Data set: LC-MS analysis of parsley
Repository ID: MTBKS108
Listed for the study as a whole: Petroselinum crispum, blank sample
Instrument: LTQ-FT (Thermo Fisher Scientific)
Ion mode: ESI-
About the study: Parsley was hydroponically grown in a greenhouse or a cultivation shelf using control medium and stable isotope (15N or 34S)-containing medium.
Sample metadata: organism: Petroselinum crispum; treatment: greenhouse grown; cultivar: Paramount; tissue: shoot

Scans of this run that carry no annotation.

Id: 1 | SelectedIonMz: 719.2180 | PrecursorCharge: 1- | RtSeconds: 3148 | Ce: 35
MZ;I
269.0842;362
270.1454;45
449.2678;81
545.1995;999
546.1667;257
563.1758;381
564.1406;101

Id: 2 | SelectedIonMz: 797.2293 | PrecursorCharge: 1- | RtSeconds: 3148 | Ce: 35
MZ;I
291.1047;442
325.1270;681
471.0838;126
489.2175;106
633.1118;999
709.5181;65
752.4394;57
753.4166;44

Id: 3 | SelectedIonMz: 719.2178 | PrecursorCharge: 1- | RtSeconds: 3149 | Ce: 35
MZ;I
269.0458;290
449.2233;58
545.1694;999
563.1589;344

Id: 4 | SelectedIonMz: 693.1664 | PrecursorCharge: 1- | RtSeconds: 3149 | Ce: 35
MZ;I
457.3419;43
475.3554;89
517.3867;999
631.4250;65
633.3580;195
648.8643;118
649.5724;79
657.3813;63
660.1647;77
661.1849;133
674.3312;116
675.3333;448

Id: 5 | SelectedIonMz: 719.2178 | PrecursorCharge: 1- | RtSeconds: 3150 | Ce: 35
MZ;I
269.0886;369
270.1894;50
449.2451;80
545.1688;999
546.1727;268
563.1385;370
564.1595;103

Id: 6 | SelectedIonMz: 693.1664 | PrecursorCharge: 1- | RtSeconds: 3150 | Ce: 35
MZ;I
517.3654;999
518.4454;209
617.3406;49
631.4333;87
633.3224;160
649.3761;91
661.3942;160
675.2830;418
676.4954;125

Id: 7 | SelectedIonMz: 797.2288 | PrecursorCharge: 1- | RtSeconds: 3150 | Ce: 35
MZ;I
291.1404;489
325.1172;696
471.1633;114
489.2537;108
633.2040;999
652.3809;43
709.3031;88
752.3110;44
753.3361;41

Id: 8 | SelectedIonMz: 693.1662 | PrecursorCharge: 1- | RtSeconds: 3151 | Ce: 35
MZ;I
475.4284;49
517.3149;999
615.0991;43
617.3699;45
631.3456;46
633.2360;175
649.3829;124
657.2267;103
660.3926;76
661.3102;116
675.2358;534

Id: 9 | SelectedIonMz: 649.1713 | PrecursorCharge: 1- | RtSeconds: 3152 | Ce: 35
MZ;I
298.1365;82
313.1248;999
355.0515;117
588.3961;76
589.2272;75
605.1784;66
606.4694;52
607.1593;168

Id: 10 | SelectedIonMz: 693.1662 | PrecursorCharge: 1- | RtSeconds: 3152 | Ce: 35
MZ;I
399.2548;43
475.4742;54
517.3294;999
518.3314;180
617.1599;44
631.3073;55
633.3632;156
634.3156;47
649.3049;148
657.2779;59
661.2953;103
675.2825;508
676.3068;65

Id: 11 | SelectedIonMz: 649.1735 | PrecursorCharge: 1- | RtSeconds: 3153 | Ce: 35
MZ;I
297.1414;47
298.0617;71
313.0996;999
355.1324;135
588.3109;41
589.2800;79
605.1839;83
606.6185;75
607.2823;161

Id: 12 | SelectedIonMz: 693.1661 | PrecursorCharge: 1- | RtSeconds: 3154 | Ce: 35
MZ;I
399.0934;42
475.1880;68
517.3695;999
518.4153;170
617.1948;56
631.3633;70
633.3895;96
649.5099;106
658.1478;47
661.2917;80
675.2250;513
676.1990;107

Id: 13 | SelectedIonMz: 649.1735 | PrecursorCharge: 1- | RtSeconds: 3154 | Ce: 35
MZ;I
297.1403;43
298.1464;109
299.0747;74
313.1045;999
314.0967;703
355.1460;137
356.1205;87
589.0609;60
590.1555;100
607.1251;138
608.1020;235

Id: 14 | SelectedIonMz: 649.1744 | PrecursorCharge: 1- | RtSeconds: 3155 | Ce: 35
MZ;I
297.0905;42
298.1076;73
313.1140;999
355.0181;133
589.2637;73
605.1268;61
606.3812;45
607.2321;191

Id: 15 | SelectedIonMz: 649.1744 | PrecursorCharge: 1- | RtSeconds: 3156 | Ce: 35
MZ;I
297.0526;52
298.1388;128
299.1656;101
313.1360;999
314.2029;863
354.9953;110
356.1406;118
473.3301;41
589.4465;46
590.3367;104
607.0952;93
608.1766;348

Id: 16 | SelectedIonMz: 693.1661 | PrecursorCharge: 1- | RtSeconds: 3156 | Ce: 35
MZ;I
517.3356;127
518.4537;277
519.4068;999
549.1271;124
633.4715;72
650.3537;61
651.4284;66
658.2734;45
662.2199;75
676.3002;278
677.4424;160

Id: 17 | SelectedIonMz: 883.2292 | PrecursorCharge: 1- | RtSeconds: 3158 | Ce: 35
MZ;I
291.1374;53
367.0778;112
839.1270;999

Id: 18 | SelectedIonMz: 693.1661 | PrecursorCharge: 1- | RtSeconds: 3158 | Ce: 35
MZ;I
517.4365;90
518.3167;297
519.4587;999
549.3564;170
634.3353;42
651.2260;64
662.3417;106
676.3312;271
677.3784;211

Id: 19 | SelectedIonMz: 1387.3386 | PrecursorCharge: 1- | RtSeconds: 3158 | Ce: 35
MZ;I
1256.8577;999
1350.5975;852
1369.8490;852

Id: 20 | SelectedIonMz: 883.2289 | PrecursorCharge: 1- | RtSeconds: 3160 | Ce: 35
MZ;I
367.2129;135
839.0834;999

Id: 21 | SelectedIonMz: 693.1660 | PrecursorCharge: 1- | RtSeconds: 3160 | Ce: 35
MZ;I
476.2505;48
517.4169;66
518.2869;279
519.4379;999
549.3355;164
633.3572;57
634.2944;89
651.2618;85
662.1735;47
676.3419;314
677.3998;109

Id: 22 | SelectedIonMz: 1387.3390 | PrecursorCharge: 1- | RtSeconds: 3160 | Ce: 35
MZ;I
790.5306;212
867.5173;491
1017.7030;790
1260.6327;531
1341.0592;999
1367.5979;422

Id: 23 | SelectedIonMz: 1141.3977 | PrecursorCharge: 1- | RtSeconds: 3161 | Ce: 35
MZ;I
429.4330;131
635.4830;166
782.9640;174
883.5917;132
926.0408;87
929.0743;167
960.4032;148
965.3068;189
1053.5859;617
1074.7386;183
1085.6312;197
1109.6401;130
1123.1737;999

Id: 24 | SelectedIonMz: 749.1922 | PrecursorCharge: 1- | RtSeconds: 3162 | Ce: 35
MZ;I
523.3640;229
525.2716;307
537.3135;380
539.1981;57
541.1266;63
555.4292;130
573.4992;85
586.3196;55
589.5718;62
594.6216;100
599.2618;164
605.3494;65
606.9462;105
609.5548;80
611.3432;86
627.2494;65
639.1218;70
647.2944;61
658.2539;98
659.3453;123
661.1831;279
663.1143;382
672.8508;74
687.1531;199
689.1867;138
691.3616;99
700.2797;103
701.3607;126
703.2079;346
704.6105;519
705.2872;999
717.4016;77
719.2798;103
729.6555;154
731.0793;494
740.0573;75

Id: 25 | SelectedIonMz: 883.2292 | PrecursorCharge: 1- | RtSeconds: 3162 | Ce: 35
MZ;I
367.1180;120
839.0875;999

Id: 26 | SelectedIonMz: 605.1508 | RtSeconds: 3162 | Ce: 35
MZ;I
269.0327;999
311.0833;55
443.2441;47
473.1218;282
545.2008;314
563.2624;593

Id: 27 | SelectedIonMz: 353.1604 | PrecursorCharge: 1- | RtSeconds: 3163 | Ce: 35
MZ;I
176.9923;291
191.0723;380
220.9425;286
245.0999;375
265.1397;699
266.8515;553
281.2742;180
291.0804;785
294.2493;537
295.7400;468
297.2623;492
309.2135;515
311.0737;678
321.0289;351
322.2604;247
322.9968;401
323.7194;402
334.4026;356
335.6617;999
338.1740;965

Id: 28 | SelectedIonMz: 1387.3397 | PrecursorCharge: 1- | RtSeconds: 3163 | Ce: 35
MZ;I
409.0106;171
733.3851;118
1211.5388;169
1265.4233;460
1298.6371;352
1323.1550;502
1342.6648;408
1345.3811;203
1368.5159;999
1369.2631;406

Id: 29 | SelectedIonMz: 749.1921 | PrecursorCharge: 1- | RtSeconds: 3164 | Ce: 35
MZ;I
494.3113;67
521.8123;44
523.2902;100
525.1335;151
535.1302;67
537.3817;203
545.3737;62
553.0863;55
555.0644;113
569.0828;48
573.1162;150
587.0376;84
588.2643;158
589.3475;110
599.4102;68
604.3762;83
605.3256;92
606.2350;63
607.1365;61
617.2347;53
627.2877;41
629.2838;44
647.3483;42
658.5557;44
661.1231;493
663.1370;212
687.1780;183
700.6647;52
701.4026;135
702.5508;80
703.2763;190
704.7238;544
705.3318;999
719.3440;67
730.2833;100
731.2645;368

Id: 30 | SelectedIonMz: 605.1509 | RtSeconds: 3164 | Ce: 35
MZ;I
269.0781;999
311.1534;57
443.2631;55
473.2471;295
545.2407;342
563.1711;663

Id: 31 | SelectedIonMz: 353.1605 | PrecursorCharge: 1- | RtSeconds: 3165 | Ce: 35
MZ;I
178.9113;91
191.0336;308
229.2682;211
267.0602;134
294.0536;451
296.3214;500
306.8847;168
309.1481;999
322.9566;89
333.2144;230
334.3167;620
335.3717;688
336.3030;144
338.2250;981

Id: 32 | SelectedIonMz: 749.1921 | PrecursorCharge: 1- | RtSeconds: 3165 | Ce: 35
MZ;I
523.0279;183
524.3041;464
525.3961;220
526.2379;222
529.0951;347
537.4427;894
538.2879;245
554.5620;184
555.6277;151
570.1501;178
573.2058;190
589.1225;171
590.4426;133
599.5192;256
629.3288;270
638.3281;142
660.7065;342
662.3303;182
663.9936;242
666.2393;159
677.7029;283
688.2609;197
689.3383;363
690.3574;219
704.1172;378
705.7136;544
706.3185;999
707.6384;374
708.6448;127
714.3309;175
720.4705;136
727.6878;291
730.4398;196
731.2878;215
732.1844;525
735.0434;409

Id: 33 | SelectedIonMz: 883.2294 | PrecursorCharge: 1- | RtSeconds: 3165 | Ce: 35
MZ;I
367.0503;101
368.1462;72
839.6313;194
840.2586;999

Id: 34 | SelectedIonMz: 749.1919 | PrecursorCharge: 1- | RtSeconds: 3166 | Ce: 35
MZ;I
457.5365;41
523.2618;111
537.3101;85
555.3112;101
575.3278;42
587.0416;116
588.1518;365
589.2379;108
605.0338;119
606.1876;142
607.2108;58
658.4329;93
661.1202;364
663.2116;156
668.1122;43
687.1263;187
696.4172;41
701.2230;85
702.8739;193
704.6470;381
705.2772;999
727.0430;74
730.4083;156
731.3077;244

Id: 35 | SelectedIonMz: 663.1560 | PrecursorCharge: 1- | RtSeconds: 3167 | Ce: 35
MZ;I
563.1747;999
587.1906;321
631.0671;297

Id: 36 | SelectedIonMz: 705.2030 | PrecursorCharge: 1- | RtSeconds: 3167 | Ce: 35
MZ;I
587.1577;239
605.1531;80
619.2466;40
645.3149;47
661.1267;999
687.1411;528

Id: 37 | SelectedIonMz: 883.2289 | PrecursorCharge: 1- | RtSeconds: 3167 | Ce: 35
MZ;I
367.1463;78
368.2031;64
839.0002;46
840.1050;999

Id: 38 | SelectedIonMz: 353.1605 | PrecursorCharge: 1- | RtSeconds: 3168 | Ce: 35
MZ;I
155.1924;197
195.1095;411
209.1559;248
211.0888;230
229.2886;110
247.2432;283
265.1696;99
272.9910;241
291.1107;121
297.1826;186
309.2731;999
321.3462;515
325.1897;631
332.8224;197
335.1388;928
337.9868;911

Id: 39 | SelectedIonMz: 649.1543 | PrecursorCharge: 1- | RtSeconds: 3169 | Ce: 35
MZ;I
298.1621;83
313.1192;999
355.0856;116
473.4268;52
588.2516;78
589.1919;152
605.0978;53
606.2351;139
607.1690;226

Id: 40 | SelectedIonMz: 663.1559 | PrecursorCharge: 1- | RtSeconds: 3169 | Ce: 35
MZ;I
563.1544;999
587.1646;328
631.0606;299
